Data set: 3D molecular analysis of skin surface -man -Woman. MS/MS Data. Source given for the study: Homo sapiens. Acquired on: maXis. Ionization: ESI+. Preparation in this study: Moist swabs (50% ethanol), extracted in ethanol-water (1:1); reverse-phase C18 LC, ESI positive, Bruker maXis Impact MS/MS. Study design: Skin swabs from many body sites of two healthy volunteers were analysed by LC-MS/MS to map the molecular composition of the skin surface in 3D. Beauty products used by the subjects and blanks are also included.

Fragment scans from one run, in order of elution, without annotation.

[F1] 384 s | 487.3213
142.941,62  221.150,49  239.017,51  254.146,61  365.143,68  369.170,56  383.271,54  402.261,57  408.225,61  419.177,59  420.168,57  424.179,51  442.193,74  442.225,100

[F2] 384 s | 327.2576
131.082,67  157.126,100  171.013,64  181.089,61  224.998,69  267.266,67  269.094,80  285.153,62  285.279,85  287.290,62  304.289,70  325.156,66  325.194,61  325.312,57

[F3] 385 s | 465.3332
169.145,9  189.161,9  222.972,10  234.187,9  316.038,9  335.074,9  381.124,9  383.149,9  384.148,9  385.293,100  387.294,13  442.131,9  442.195,9  443.181,10

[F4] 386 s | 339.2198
131.917,77  141.937,12  142.937,87  167.004,100  235.804,25  236.039,19  306.337,38  319.169,48  324.323,94  337.124,73

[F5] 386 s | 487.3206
167.102,39  173.077,36  240.982,59  284.274,41  401.170,64  404.182,38  419.197,39  424.177,53  428.370,34  456.257,34  463.164,32  472.346,35  485.295,100  487.325,39

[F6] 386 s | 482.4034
96.993,17  107.050,22  120.099,17  173.072,15  244.085,16  281.245,16  283.177,18  283.260,100  284.263,53  285.280,19  308.210,16  402.320,16  402.352,17  440.158,17

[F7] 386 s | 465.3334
191.140,15  230.064,16  277.176,18  365.135,15  369.170,16  385.291,100  401.176,15  407.168,15  437.336,17  447.746,21  451.332,17  461.209,21  462.286,15  463.352,19

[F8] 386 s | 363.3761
98.984,100  127.038,76  158.962,55  182.094,89  233.183,84  250.083,64  271.157,78  345.179,76  359.056,35  361.152,64  361.246,73

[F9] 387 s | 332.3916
91.049,23  91.074,23  92.057,30  214.828,21  231.216,24  231.918,23  238.147,25  240.269,100  241.266,25  245.065,27  290.154,22  314.184,23  325.237,23  330.102,23

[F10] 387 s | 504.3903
117.072,54  128.057,54  152.996,59  193.109,65  229.169,57  254.143,56  270.816,56  284.261,72  338.221,65  361.167,62  438.119,57  460.162,100  483.307,68  496.816,69

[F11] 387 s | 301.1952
109.098,21  171.016,43  196.974,100  203.793,54  209.073,85  258.251,38  262.132,51  270.116,100  277.143,38  284.163,84  285.183,25  297.048,44

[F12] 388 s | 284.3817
141.127,100  145.105,58  210.104,65  247.244,96  249.194,76  282.244,29

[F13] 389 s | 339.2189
107.964,17  135.014,11  142.937,20  235.108,21  257.140,21  291.128,16  301.138,100  301.177,20  314.145,15  316.141,22  318.100,11  321.191,21  324.312,13  337.193,31

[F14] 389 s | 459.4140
133.104,84  173.133,77  231.025,89  284.931,81  291.698,63  300.922,81  315.179,74  371.161,67  375.197,74  397.348,65  423.321,63  427.289,74  442.181,63  445.745,100

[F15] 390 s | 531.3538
199.130,23  221.088,20  251.129,24  405.139,20  406.955,21  450.335,23  463.215,23  528.427,30  529.217,21  529.244,28  529.315,63  529.349,29  529.813,27  531.353,100

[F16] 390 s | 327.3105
137.100,65  159.078,53  188.093,100  237.214,73  267.279,80  285.277,58  286.286,51  287.173,68  288.090,29  289.135,64  292.106,80  316.165,94

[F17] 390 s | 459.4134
123.080,94  177.111,69  210.113,100  230.143,87  247.250,69  264.955,81  266.197,100  348.176,67  351.246,65  421.280,69  449.023,69  457.223,79  457.269,77  457.333,77

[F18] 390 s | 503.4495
168.104,78  172.118,63  208.104,63  215.079,63  225.136,83  266.125,100  279.939,79  301.142,63  313.271,71  372.834,67  403.907,70  422.151,67  440.158,70  501.333,67

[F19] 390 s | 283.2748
102.058,67  109.100,39  150.021,20  151.024,90  203.115,75  229.196,100  243.188,79  248.246,72  252.120,75  268.249,80  281.129,62

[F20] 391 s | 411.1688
129.049,29  130.155,30  132.103,37  157.097,23  166.911,22  211.132,25  249.185,27  315.101,23  326.020,29  367.841,26  370.169,25  371.161,100  395.312,22  411.169,28

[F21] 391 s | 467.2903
123.118,71  224.939,74  284.999,71  309.185,74  355.101,86  355.161,100  386.179,71  405.151,63  424.181,68  432.755,97  442.164,82  465.321,65  465.339,63  465.347,80

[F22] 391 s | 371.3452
150.057,47  151.004,45  173.093,53  191.024,43  241.073,57  268.262,38  283.265,100  284.263,85  331.869,40  347.112,42  351.675,57  354.179,79  354.299,60  362.246,47

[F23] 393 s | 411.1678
125.091,34  142.937,25  281.069,36  319.048,27  370.284,28  370.889,48  371.163,100  375.228,30  381.121,25  389.172,28  391.173,33  396.293,23  401.300,46  409.257,62

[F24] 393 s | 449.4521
177.108,84  223.125,79  226.841,79  239.174,76  255.977,67  257.175,69  273.978,81  287.058,69  329.164,76  332.740,79  334.204,67  366.145,69  378.240,74  383.174,100

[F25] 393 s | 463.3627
101.063,83  124.078,90  141.052,83  227.123,83  365.152,78  385.195,81  392.153,88  399.198,84  426.191,72  440.163,72  442.152,95  452.297,100  459.263,84  461.331,72

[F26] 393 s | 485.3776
270.984,58  275.968,64  281.239,63  335.267,79  371.138,64  401.170,100  417.369,67  424.191,86  425.304,61  431.184,68  442.211,61  443.215,61  483.250,61  483.306,58

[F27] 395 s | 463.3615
91.055,75  123.120,83  151.107,70  159.116,75  229.010,72  233.068,73  374.088,80  381.365,62  383.163,63  392.161,62  402.157,60  440.146,100  452.279,72  460.328,73

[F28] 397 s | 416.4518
125.095,14  171.076,9  245.134,9  283.164,11  283.262,100  284.269,38  293.182,12  297.277,27  297.336,10  323.202,14  373.153,9  396.297,10  398.391,9  413.453,10

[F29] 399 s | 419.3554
109.098,29  127.149,33  284.269,59  285.277,26  333.183,43  359.030,31  366.682,44  380.255,25  380.744,32  387.251,27  416.372,100  417.278,27  417.374,79  417.451,29

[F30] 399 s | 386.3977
174.131,94  198.928,53  223.063,63  224.015,59  272.065,86  283.261,78  289.267,63  302.871,100  317.210,65  340.324,53  344.208,80  367.227,71  384.156,80  384.351,100

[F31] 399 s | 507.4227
170.088,32  188.104,42  215.091,34  259.115,32  294.212,32  309.277,100  310.279,33  382.194,37  421.213,79  429.385,41  437.874,32  475.239,58  483.286,36  505.788,36

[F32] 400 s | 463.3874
175.073,59  219.172,67  239.186,68  337.157,100  343.190,67  361.201,61  393.218,59  395.173,63  396.203,73  399.186,67  407.233,63  420.203,59  431.717,63  463.390,81

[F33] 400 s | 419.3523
112.046,33  144.076,29  201.084,34  203.149,28  261.109,23  297.275,32  333.169,26  336.007,28  356.223,28  363.178,32  404.247,24  405.248,24  416.374,44  417.375,100

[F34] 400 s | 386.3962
111.117,49  209.044,45  272.131,37  282.281,38  285.177,42  297.281,100  324.341,47  335.191,50  338.302,59  348.318,47  351.336,45  369.224,54  369.339,39  378.213,41

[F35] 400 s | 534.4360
102.068,100  149.128,78  265.166,89  328.251,83  367.769,94  397.745,84  413.286,89  505.560,81  520.091,92  523.859,86  531.310,71  531.375,100  531.848,87  532.309,100

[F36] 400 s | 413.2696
142.934,58  189.091,35  271.158,32  274.869,37  282.178,33  283.257,100  297.276,36  309.276,32  316.059,40  316.842,33  333.303,32  363.258,32  384.832,45  410.371,33

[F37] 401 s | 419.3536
100.034,33  139.106,32  159.045,31  186.949,30  199.091,37  213.071,38  283.266,65  284.261,34  400.216,50  401.272,39  411.818,33  416.357,30  416.386,27  417.375,100

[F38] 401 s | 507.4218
133.081,49  133.099,49  155.063,50  156.066,44  163.989,55  210.113,49  258.191,53  288.922,53  309.278,100  428.384,54  445.249,46  476.299,49  504.343,61  504.437,68

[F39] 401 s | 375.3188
169.197,74  175.937,64  271.144,89  295.199,74  335.158,89  336.102,17  337.175,74  351.686,100  355.686,77  356.354,57  373.345,45

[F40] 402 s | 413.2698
191.137,55  283.265,100  298.930,57  309.280,95  332.253,71  333.292,83  347.987,67  365.901,59  371.165,97  397.292,78  411.104,59  411.234,54  411.324,55  411.369,91

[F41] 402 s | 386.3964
136.946,66  186.047,77  206.975,81  223.069,58  237.156,60  297.272,60  298.280,57  324.337,87  324.996,72  344.256,75  344.961,75  379.751,89  384.094,83  384.199,100

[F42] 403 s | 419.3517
144.076,32  174.142,34  233.068,24  263.118,27  283.265,26  287.135,31  311.291,21  312.296,21  329.184,28  404.243,23  408.727,23  413.285,21  416.371,34  417.374,100

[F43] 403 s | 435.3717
133.108,59  145.095,52  197.100,60  232.130,70  250.178,68  294.208,58  351.196,68  351.701,66  360.249,53  371.242,54  377.211,87  424.301,100  432.780,52  433.306,53

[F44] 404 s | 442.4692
91.064,31  93.071,30  111.964,28  113.064,29  166.087,27  210.115,29  229.040,27  301.270,31  309.281,100  310.280,68  323.292,28  356.967,34  409.158,37  413.739,28

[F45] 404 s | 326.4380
109.113,67  157.087,63  184.206,100  186.218,67  255.996,61  267.262,67  269.117,76  285.279,91  286.267,74  290.242,26  296.969,96  303.287,63  323.696,59  324.312,43

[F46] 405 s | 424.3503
175.107,65  288.919,83  323.220,62  324.319,100  339.243,65  340.707,70  355.158,52  356.918,59  385.177,80  389.188,69  413.776,61  421.260,66  422.241,63  424.356,56

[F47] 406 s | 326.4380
132.048,61  248.087,78  248.240,46  251.035,54  267.275,86  285.290,100

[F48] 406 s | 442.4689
135.113,31  173.073,32  193.051,33  214.928,26  225.130,29  228.197,32  245.072,29  309.281,100  310.288,50  334.212,34  348.689,32  373.969,28  402.142,26  425.329,32

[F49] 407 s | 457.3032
99.063,47  107.966,53  110.061,62  142.934,100  195.123,45  198.993,47  284.066,43  333.237,51  352.687,61  387.173,44  424.262,56  454.774,67  455.260,46  457.306,84

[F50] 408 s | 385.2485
184.941,57  215.982,100  217.127,74  283.017,77  285.170,74  306.198,72  339.378,77  341.210,62  343.211,77  358.299,62  363.136,62  371.714,85  383.311,79  383.393,77

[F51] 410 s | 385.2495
92.052,86  200.886,80  271.075,86  278.108,80  281.056,86  315.197,100  317.205,91  342.214,75  343.216,93  352.687,100  361.225,98  373.211,79  383.196,68  383.397,79

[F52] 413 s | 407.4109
113.131,24  133.083,41  134.084,27  177.114,23  213.231,23  239.150,100  257.247,24  270.987,30  297.233,24  311.246,23  319.282,44  320.283,23  364.199,24  364.313,27

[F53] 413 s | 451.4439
133.088,43  169.192,30  177.112,63  177.130,27  267.221,31  283.177,100  351.190,27  363.311,25  383.180,83  385.178,53  385.285,24  411.189,27  417.190,25  449.352,29

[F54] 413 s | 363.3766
133.084,30  151.093,17  169.196,15  177.112,24  195.121,100  196.124,17  211.048,16  226.955,19  269.143,17  281.244,50  297.243,17  298.249,21  314.844,17  361.366,28

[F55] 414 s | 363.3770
133.084,28  151.090,29  169.205,34  177.113,29  195.123,100  196.129,31  213.123,29  257.246,32  281.244,57  297.199,28  298.242,36  301.270,26  321.241,34  329.211,32

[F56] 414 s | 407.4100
111.115,52  195.069,57  239.144,100  249.235,48  257.251,48  321.241,43  340.218,52  341.199,36  341.268,95  349.176,46  364.172,56  373.211,44  404.239,43  405.256,43

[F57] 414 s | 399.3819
167.107,52  171.068,87  207.133,56  227.126,65  245.072,70  265.963,73  306.069,84  315.010,65  337.903,56  359.204,100  365.225,57  374.254,51  397.209,98  397.296,62

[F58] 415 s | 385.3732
124.868,39  157.971,32  269.205,47  289.974,51  323.138,30  323.259,46  342.210,56  351.160,36  371.226,27  378.763,30  381.960,25  382.726,42  383.180,100  383.272,24

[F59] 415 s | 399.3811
255.907,80  281.249,61  311.309,56  319.183,44  325.194,100  335.938,61  340.144,51  355.229,39  359.045,80  367.898,59  397.014,43  397.222,52

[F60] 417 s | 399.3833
135.113,43  151.913,54  163.103,46  224.933,32  226.949,33  264.078,33  277.007,25  279.231,28  283.259,47  283.285,31  311.296,100  313.306,31  356.719,32  365.240,34

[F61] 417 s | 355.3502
142.932,36  206.017,21  226.943,40  274.318,31  283.141,41  313.176,28  313.296,47  315.296,36  331.303,100  332.192,37  332.307,58  349.310,32  353.182,81  353.263,38

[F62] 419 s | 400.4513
107.088,17  182.014,16  297.964,14  301.171,14  311.294,100  312.302,14  315.190,15  343.179,21  351.213,12  355.203,12  355.822,14  358.228,17  378.891,15  398.301,13

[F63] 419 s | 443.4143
99.043,67  181.049,74  209.105,72  247.201,54  264.933,56  309.271,84  311.190,91  325.302,35  337.190,68  350.900,61  378.907,46  410.258,100  441.254,84  441.400,77

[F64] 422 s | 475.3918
135.086,71  264.165,85  269.114,71  387.232,74  401.691,87  406.956,71  411.900,74  431.280,76  438.208,66  457.747,77  462.103,81  468.416,100  472.851,74  473.349,98

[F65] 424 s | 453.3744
148.022,60  203.177,93  233.108,62  311.057,59  311.229,62  319.219,62  337.329,95  371.956,69  419.250,84  420.338,71  424.120,72  451.198,67  451.232,91  451.358,100

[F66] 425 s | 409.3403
121.108,100  245.225,58  258.930,65  287.136,74  291.196,55  328.302,65  333.299,74  371.238,71  377.204,70  377.912,80  389.185,58  391.354,62  393.356,58  407.283,71

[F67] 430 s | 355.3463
113.962,36  220.934,48  226.751,56  245.988,42  258.168,40  271.128,31  288.917,34  296.287,47  314.294,52  331.302,100  331.348,36  353.139,32  353.229,32  353.263,57

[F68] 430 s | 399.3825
135.000,73  162.964,87  252.067,85  311.288,98  314.858,71  320.956,100  330.244,83  362.962,96  374.916,75  375.220,100  383.139,77  383.252,67  397.205,67  397.292,98

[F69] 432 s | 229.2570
97.044,70  107.081,55  111.115,48  121.097,60  129.973,63  131.108,57  145.930,52  183.095,83  186.954,68  187.167,60  189.140,62  212.119,100  213.117,57  227.150,93

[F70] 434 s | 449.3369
124.073,13  290.134,8  323.224,9  350.199,9  358.280,11  366.949,8  369.299,100  370.305,26  371.295,13  382.310,9  407.337,8  409.182,8  416.329,9  433.321,9

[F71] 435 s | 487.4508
107.079,5  133.088,5  151.092,6  273.215,6  285.271,9  292.232,6  305.071,6  323.220,6  452.796,8  465.342,6  485.112,100  485.284,7  485.329,6  485.790,6

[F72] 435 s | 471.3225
142.934,65  167.104,62  270.990,65  287.142,78  334.914,53  337.106,78  359.954,76  360.831,100  391.181,62  401.196,62  450.323,65  469.383,52  469.791,59  471.323,76

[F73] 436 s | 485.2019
166.085,60  232.128,74  235.169,63  304.918,65  439.220,65  449.782,68  453.783,63  466.390,63  467.356,81  482.267,100  482.817,65  483.281,69  483.290,65  483.537,93

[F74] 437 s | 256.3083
157.946,100  184.098,84  210.113,95  231.080,89  237.218,95

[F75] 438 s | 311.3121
176.033,100  206.075,40  218.931,52  271.272,60  288.104,60  309.353,47

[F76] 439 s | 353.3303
149.096,49  160.953,34  267.963,42  293.084,36  295.281,45  295.897,29  296.287,27  308.308,47  331.303,57  332.298,33  338.075,46  338.349,65  349.307,39  351.284,100

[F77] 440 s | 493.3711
177.113,23  188.100,19  211.089,20  211.118,23  232.130,21  265.163,21  330.233,23  349.176,20  413.323,100  414.326,29  429.307,23  463.242,23  490.298,22  491.266,21

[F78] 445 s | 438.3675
159.113,96  162.139,92  239.238,100  304.893,83  347.279,98  353.287,85  354.266,94  363.785,85  369.247,79  417.336,85  423.321,96  427.317,92  427.794,79  436.173,96

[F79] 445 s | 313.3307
112.913,68  135.002,60  146.075,17  239.226,47  240.240,67  268.989,15  269.231,45  285.150,55  311.165,67  311.225,67  311.253,100

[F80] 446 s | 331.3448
109.103,14  111.119,12  151.068,12  151.145,15  169.197,13  221.227,20  225.043,12  237.156,13  239.240,76  240.239,25  241.246,12  313.273,100  314.275,35  315.274,19

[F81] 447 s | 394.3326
134.979,63  223.946,60  321.120,63  352.265,85  353.272,100  354.389,16  356.753,76  391.787,91

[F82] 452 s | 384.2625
132.994,72  147.009,60  161.100,47  272.067,66  273.071,66  284.270,58  300.142,98  315.105,49  336.175,100  338.346,45  368.392,60  369.400,79  381.020,25

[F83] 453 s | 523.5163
133.087,74  197.226,81  241.237,66  263.235,77  285.274,100  286.285,61  311.292,67  325.213,71  327.202,94  328.208,60  329.305,61  456.326,66  479.390,73  521.355,67

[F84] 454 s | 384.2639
269.023,72  272.069,52  290.077,84  317.207,82  325.207,51  343.235,62  361.232,62  362.788,72  364.260,57  382.287,100  382.712,77

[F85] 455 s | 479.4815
133.084,94  141.161,57  177.113,60  188.096,48  195.122,44  217.192,46  241.254,44  277.216,49  283.173,100  284.180,61  285.279,45  377.216,73  391.342,43  435.347,48

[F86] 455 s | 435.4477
127.149,44  133.085,100  139.104,35  152.092,38  195.127,47  197.232,36  198.233,35  239.148,92  283.265,36  285.285,73  341.298,40  391.340,35  414.282,33  433.125,35

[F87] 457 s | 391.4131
133.089,27  151.095,19  177.112,41  178.114,18  195.122,100  198.230,17  255.929,22  257.919,22  258.102,23  285.276,19  329.312,17  345.242,18  389.173,17  389.302,18

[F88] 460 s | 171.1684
171.086,77  171.136,100

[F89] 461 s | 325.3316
139.142,91  285.291,100  307.187,91  320.842,84  321.798,47

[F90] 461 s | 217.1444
192.985,100

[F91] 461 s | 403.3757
133.102,22  171.139,100  172.137,19  172.837,9  233.077,20  270.986,20  283.258,14  285.089,28  290.826,26  296.225,25  314.138,15  333.822,26  343.212,17  347.201,20
